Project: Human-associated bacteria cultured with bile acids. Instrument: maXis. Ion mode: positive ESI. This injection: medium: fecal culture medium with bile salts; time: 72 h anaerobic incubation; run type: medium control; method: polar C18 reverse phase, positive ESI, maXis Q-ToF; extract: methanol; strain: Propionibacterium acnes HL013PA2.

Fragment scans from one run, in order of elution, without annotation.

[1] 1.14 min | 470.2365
90.056	77
97.029	46
131.084	43
141.102	59
147.077	73
152.056	98
155.081	46
197.104	100
244.120	56
361.681	65
369.191	45
397.194	63
427.244	74
455.240	92

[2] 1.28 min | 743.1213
105.071	12
122.096	13
127.055	5
165.064	5
185.969	6
295.162	7
357.059	6
497.270	5
540.012	7
615.020	7
622.029	100
623.025	9
624.039	5
682.992	7

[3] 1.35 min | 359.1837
86.060	31
86.097	15
129.102	5
143.117	13
189.086	100
190.088	6

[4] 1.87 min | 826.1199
188.070	33
189.076	5
205.100	11
622.028	100
623.034	19

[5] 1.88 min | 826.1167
146.058	4
188.070	37
189.073	4
205.095	12
206.102	3
622.029	100
622.714	3
623.026	14

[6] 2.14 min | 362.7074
86.095	31
96.080	31
100.099	26
110.075	46
112.085	23
113.069	33
143.117	100
155.083	34
208.108	26
215.106	28
216.124	24
255.142	30
269.159	26
312.165	46

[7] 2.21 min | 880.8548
86.062	20
258.110	30
286.140	44
329.150	17
444.174	57
644.001	18
659.276	42
659.771	22
702.785	17
728.825	17
787.823	82
788.327	86
816.728	18
880.868	100

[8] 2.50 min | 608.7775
86.061	16
86.096	20
120.080	17
171.076	28
177.102	15
189.087	100
211.140	9
231.113	9
284.159	20
442.230	11
460.254	13
509.733	10
541.222	22
542.229	20

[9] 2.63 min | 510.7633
86.098	21
129.102	34
144.080	18
146.058	24
159.093	23
185.122	11
185.166	12
188.071	100
189.072	13
198.119	12
199.109	12
205.097	32
273.154	11
318.192	17

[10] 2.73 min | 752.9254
120.080	28
129.103	36
215.138	71
226.121	20
284.167	20
344.183	100
450.157	30
465.230	26
522.273	24
540.280	19
588.302	23
653.372	26
654.372	19
699.814	17

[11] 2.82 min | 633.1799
86.095	3
87.054	2
153.019	3
284.129	3
303.086	14
304.085	2
325.069	7
328.050	3
331.100	19
337.053	4
359.040	3
483.109	7
487.130	2
633.179	100

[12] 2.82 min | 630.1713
85.029	14
86.098	10
179.032	10
301.074	15
303.086	100
325.069	26
331.101	45
370.103	9
401.085	9
476.116	64
483.112	27
487.121	12
503.088	20
628.315	8

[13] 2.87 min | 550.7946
102.054	11
120.088	13
136.074	22
180.120	11
213.084	16
230.116	100
235.142	21
252.134	11
271.109	10
322.183	12
326.215	10
337.220	20
362.064	11
435.288	12

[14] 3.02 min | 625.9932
540.011	4
541.005	7
622.027	34
623.034	100
624.035	22

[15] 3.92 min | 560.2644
167.006	2
169.128	2
214.916	2
263.146	2
310.176	2
337.264	3
340.193	2
457.156	2
504.125	2
506.226	3
544.229	2
554.273	2
558.227	3
560.262	100

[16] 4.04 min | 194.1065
84.960	7
85.017	8
95.053	5
101.950	8
107.049	71
108.054	5
109.076	6
109.089	5
131.083	11
135.044	100
136.051	8
137.046	6
152.080	6
184.126	6

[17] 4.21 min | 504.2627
107.010	6
161.094	7
174.091	5
198.906	8
206.884	7
232.906	7
261.961	6
359.156	9
392.959	8
406.242	11
441.847	8
460.296	8
486.258	11
504.263	100

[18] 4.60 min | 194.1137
84.959	4
107.049	62
108.052	4
109.055	7
125.079	5
132.927	5
135.044	100
136.049	3
136.919	6
149.963	5
150.942	3
154.950	4
162.916	4
194.118	14

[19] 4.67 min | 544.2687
124.016	5
275.129	6
282.884	6
306.860	8
313.009	7
355.150	6
374.927	7
412.764	5
439.009	5
444.795	6
455.841	6
463.238	7
540.000	8
544.271	100

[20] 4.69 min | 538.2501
184.078	8
284.925	9
300.932	8
306.920	8
307.028	8
326.954	8
354.877	8
366.896	8
399.989	8
420.868	8
426.837	10
502.235	15
520.239	29
538.249	100

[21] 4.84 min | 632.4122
337.253	4
355.263	100
356.267	26
357.270	4
373.274	18
374.274	5
431.276	21
432.274	3
447.241	15
448.243	4
465.251	26
466.258	4
483.264	5

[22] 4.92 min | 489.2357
80.948	37
82.944	14
175.149	18
295.247	13
411.218	24
429.232	39
431.279	100
433.236	13
434.243	20
447.240	100
453.260	43
454.257	21
465.255	99
483.264	15

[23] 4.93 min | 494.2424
82.944	10
246.151	7
411.213	8
429.229	35
435.240	7
447.240	67
448.248	42
449.246	17
453.255	40
456.251	9
465.253	100
466.256	17
467.255	8
483.262	33

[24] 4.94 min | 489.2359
80.947	64
82.945	22
147.114	16
429.228	54
430.236	17
431.273	36
432.282	21
447.241	78
448.244	17
453.255	39
454.264	26
456.238	18
465.249	100
483.256	33

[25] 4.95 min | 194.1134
79.054	7
84.961	7
98.061	7
107.048	55
126.077	5
130.010	7
135.045	100
137.051	6
138.960	7
143.099	4
170.918	7
170.989	3
175.085	6
194.113	14

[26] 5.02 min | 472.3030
151.999	6
190.912	7
200.108	6
230.927	7
281.221	9
282.950	6
336.068	6
346.828	7
350.864	7
397.276	17
406.217	6
429.262	6
456.256	6
472.306	100

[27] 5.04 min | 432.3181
90.977	100
115.958	32
136.077	37
162.922	32
173.132	32
206.887	34
212.155	32
213.160	33
224.948	33
239.183	41
251.177	38
309.124	41
322.267	36
339.275	51

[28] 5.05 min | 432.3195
90.976	89
95.086	54
107.083	89
117.999	75
151.112	71
158.964	100
177.133	50
186.948	63
216.901	54
252.173	81
253.202	50
319.831	65
321.252	74
425.080	50

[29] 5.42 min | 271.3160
94.072	5
100.111	7
102.123	6
114.126	6
118.086	5
184.201	9
186.223	100
187.221	11
194.904	8
231.929	7
254.252	5
257.978	6
262.093	6
271.318	62

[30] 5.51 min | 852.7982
120.083	16
226.950	14
230.110	8
295.163	10
304.908	9
437.090	10
437.191	100
438.201	19
438.839	9
551.300	8
582.771	9
613.317	10
663.712	9
670.597	11

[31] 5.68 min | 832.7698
176.068	8
184.073	100
185.073	12
187.114	8
226.956	20
245.133	8
277.142	10
288.922	13
362.935	9
425.233	8
485.916	9
514.826	8
557.207	8
650.780	8

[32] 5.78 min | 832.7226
80.949	9
115.085	9
125.002	10
184.074	100
185.080	9
216.940	12
226.124	8
243.182	10
316.156	10
441.250	9
453.253	9
523.152	12
764.909	9
784.750	13

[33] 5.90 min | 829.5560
184.075	16
415.283	9
437.194	28
437.263	100
438.204	5
438.268	30
439.271	7
829.553	6

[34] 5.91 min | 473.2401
80.948	20
140.071	12
206.099	11
413.236	32
414.233	15
415.285	100
416.283	33
421.227	11
431.244	41
433.278	14
437.266	50
438.270	11
449.260	46
467.273	12

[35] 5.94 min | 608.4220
149.133	5
221.155	3
357.279	100
358.283	18
359.287	4
403.266	4
412.274	4
431.249	25
432.250	8
449.257	29
450.257	5
467.268	14
468.272	4

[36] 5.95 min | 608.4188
215.178	6
249.181	4
261.188	4
339.272	8
357.278	100
358.285	28
359.291	5
403.270	6
412.265	5
431.245	21
432.249	8
449.257	35
467.268	14
468.272	5

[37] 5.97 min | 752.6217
155.082	4
326.156	5
360.324	28
361.172	5
361.227	5
361.330	16
415.281	100
416.285	26
417.291	6
430.156	5
433.292	13
434.290	9
589.238	5
670.243	5

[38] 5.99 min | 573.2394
114.089	4
181.058	5
415.279	8
433.309	5
437.266	100
438.267	34
449.260	6
467.257	5
498.217	5
505.255	19
506.256	8
550.174	5
556.129	4
573.237	4

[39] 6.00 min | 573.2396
113.963	7
178.991	6
210.904	7
326.876	6
431.245	13
437.267	100
437.959	6
438.272	25
439.267	7
455.283	11
500.244	6
505.245	17
506.183	7
527.131	6

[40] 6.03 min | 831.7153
86.094	4
93.047	4
98.989	7
125.002	5
184.073	100
185.076	14
199.068	5
200.954	7
288.925	5
352.930	5
395.862	5
437.193	6
437.264	45
438.268	19

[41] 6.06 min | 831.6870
90.978	11
124.998	10
184.074	100
185.075	9
226.956	12
252.999	5
325.172	5
437.256	11
539.232	5
539.908	5
681.793	5
687.162	6
765.362	6
831.683	5

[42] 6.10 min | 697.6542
90.977	7
106.970	9
128.953	7
148.024	7
158.969	13
210.992	7
216.932	14
226.949	14
288.921	17
360.323	100
361.327	34
425.102	10
437.206	16
530.789	7

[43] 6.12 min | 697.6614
90.978	11
184.888	8
242.923	5
262.925	5
287.154	5
356.847	8
360.322	100
361.331	21
423.836	5
450.851	5
492.832	7
495.006	6
521.072	5
606.966	7

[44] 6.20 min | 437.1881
79.057	100
115.042	70
148.983	68
182.996	75
210.091	70
213.053	98
221.060	91
228.040	74
242.279	75
252.877	70
303.117	94
316.137	72
427.728	70
435.200	74

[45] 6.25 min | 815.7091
86.097	6
184.032	6
184.074	100
185.074	11
200.952	14
310.933	5
336.924	14
354.362	4
410.868	4
422.785	5
473.023	4
521.210	4
542.940	5
720.839	4

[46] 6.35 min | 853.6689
146.981	21
174.956	17
200.951	26
226.953	33
310.931	25
336.929	21
378.916	21
446.896	15
670.616	100
671.618	54
794.601	73
795.598	47
796.601	16
853.674	57

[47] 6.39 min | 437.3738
81.033	57
95.088	57
105.030	72
121.101	63
136.933	88
173.132	82
178.165	100
184.881	78
199.145	62
234.033	58
379.152	63
402.303	60
403.338	83
434.218	72

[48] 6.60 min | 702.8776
90.977	17
104.103	9
158.966	30
184.070	14
201.131	8
209.083	8
226.952	100
293.215	8
294.867	19
318.006	8
362.853	13
362.934	14
377.255	12
498.828	9

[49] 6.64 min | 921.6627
90.976	13
143.836	13
200.945	10
226.950	17
231.101	10
252.887	10
310.921	19
378.827	10
446.900	14
650.858	15
670.599	24
794.601	70
853.678	100
854.690	56

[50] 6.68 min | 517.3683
90.979	14
128.955	15
179.109	7
183.075	8
210.170	7
236.115	6
243.092	7
264.270	5
397.322	5
462.280	5
482.283	8
503.311	5
515.412	5
517.373	100

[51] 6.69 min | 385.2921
116.055	5
157.108	10
172.103	8
184.075	12
184.886	21
297.277	7
385.293	100

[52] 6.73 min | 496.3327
90.976	51
140.971	6
158.965	97
159.969	10
216.937	8
226.951	100
227.956	14
294.945	11
343.224	6
477.352	11
478.556	8
479.334	7
493.230	8
496.333	38

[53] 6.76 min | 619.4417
200.951	8
287.936	11
351.960	10
393.974	12
413.975	16
415.965	15
455.988	20
476.001	13
477.996	22
478.995	13
540.008	88
540.999	10
558.018	29
619.443	100

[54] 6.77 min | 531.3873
90.977	9
158.963	11
230.992	8
252.132	6
255.227	6
256.257	8
262.860	6
283.261	76
284.266	15
425.166	6
464.230	6
529.226	7
529.358	6
531.388	100

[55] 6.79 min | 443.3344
106.968	5
145.026	6
171.077	7
183.143	5
184.887	5
192.073	5
241.017	9
295.149	5
302.829	5
335.062	6
343.005	7
405.124	6
441.308	7
443.335	100

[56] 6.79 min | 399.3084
128.954	10
230.241	5
267.065	4
283.261	6
318.059	5
352.349	6
397.287	5
399.309	100

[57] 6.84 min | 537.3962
88.076	5
90.976	6
102.092	9
200.952	32
256.264	100
257.265	11
264.269	13
274.273	6
283.262	33
284.295	52
302.304	4
311.293	78
312.300	7
537.389	7

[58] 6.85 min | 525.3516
184.890	17
195.086	8
250.183	7
252.878	14
252.972	12
283.263	41
294.208	8
320.865	8
386.266	7
459.238	6
509.241	8
522.612	13
523.609	19
525.348	100

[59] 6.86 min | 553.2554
140.069	5
158.962	7
184.896	5
216.928	5
245.162	5
282.312	5
285.006	5
314.185	5
396.244	5
419.178	14
550.627	34
551.278	8
551.636	17
553.255	100

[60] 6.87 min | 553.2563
80.949	3
89.060	2
177.092	2
209.090	2
282.276	3
283.032	2
298.349	2
339.174	2
419.182	5
534.568	2
550.549	2
550.628	17
551.629	9
553.256	100

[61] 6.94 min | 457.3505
83.053	6
93.071	7
128.953	7
184.897	14
197.908	6
200.196	7
212.228	8
252.879	9
324.183	11
363.184	9
391.294	7
437.221	6
455.278	9
457.345	100

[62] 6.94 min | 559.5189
90.976	8
158.962	20
216.922	13
226.877	7
238.117	8
268.995	8
311.288	12
354.971	9
357.151	25
375.169	9
543.633	7
556.575	7
557.529	9
559.521	100

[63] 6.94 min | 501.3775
80.947	5
90.977	65
128.963	7
158.964	100
176.977	5
184.869	4
184.889	17
226.951	74
252.876	22
266.176	5
347.223	6
389.267	5
437.201	5
501.373	60

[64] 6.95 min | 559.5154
90.977	19
123.032	9
128.957	11
219.023	7
226.948	29
238.931	7
268.126	7
283.265	8
311.298	9
312.295	8
513.394	7
557.386	8
557.431	7
559.515	100

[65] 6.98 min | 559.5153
80.948	12
90.977	14
128.958	8
135.080	5
158.964	15
216.921	10
226.949	9
283.260	12
311.294	20
312.296	13
357.148	15
556.299	4
557.521	5
559.515	100

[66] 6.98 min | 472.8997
90.974	6
103.014	5
158.962	10
184.076	10
185.884	7
200.951	100
221.938	5
226.950	13
252.878	6
335.237	8
340.213	6
345.141	5
402.006	5
471.334	30

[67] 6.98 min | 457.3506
94.028	3
102.091	3
184.889	14
185.887	3
221.116	3
226.216	3
252.876	4
279.143	3
307.132	3
312.292	3
330.185	3
413.032	3
455.266	6
457.350	100

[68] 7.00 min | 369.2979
151.154	9
166.142	9
173.018	9
184.891	38
185.887	8
186.891	8
191.147	10
202.912	8
215.182	10
275.232	9
281.103	11
311.048	12
327.041	10
369.298	100

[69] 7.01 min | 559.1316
90.976	6
158.963	6
200.956	3
216.922	3
226.949	8
281.306	4
283.263	6
284.262	2
301.212	3
311.294	7
312.298	4
357.148	8
540.559	2
559.131	100

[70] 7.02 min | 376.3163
90.979	27
128.952	11
159.079	15
171.078	11
175.035	26
180.178	11
190.011	11
213.110	9
309.202	16
333.282	11
373.189	12
374.301	32
374.373	12
376.319	100

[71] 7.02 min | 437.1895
83.059	3
90.976	7
92.983	3
184.886	13
209.078	3
226.949	3
252.877	6
255.207	3
301.214	4
323.113	4
381.208	3
406.209	3
435.370	3
437.191	100
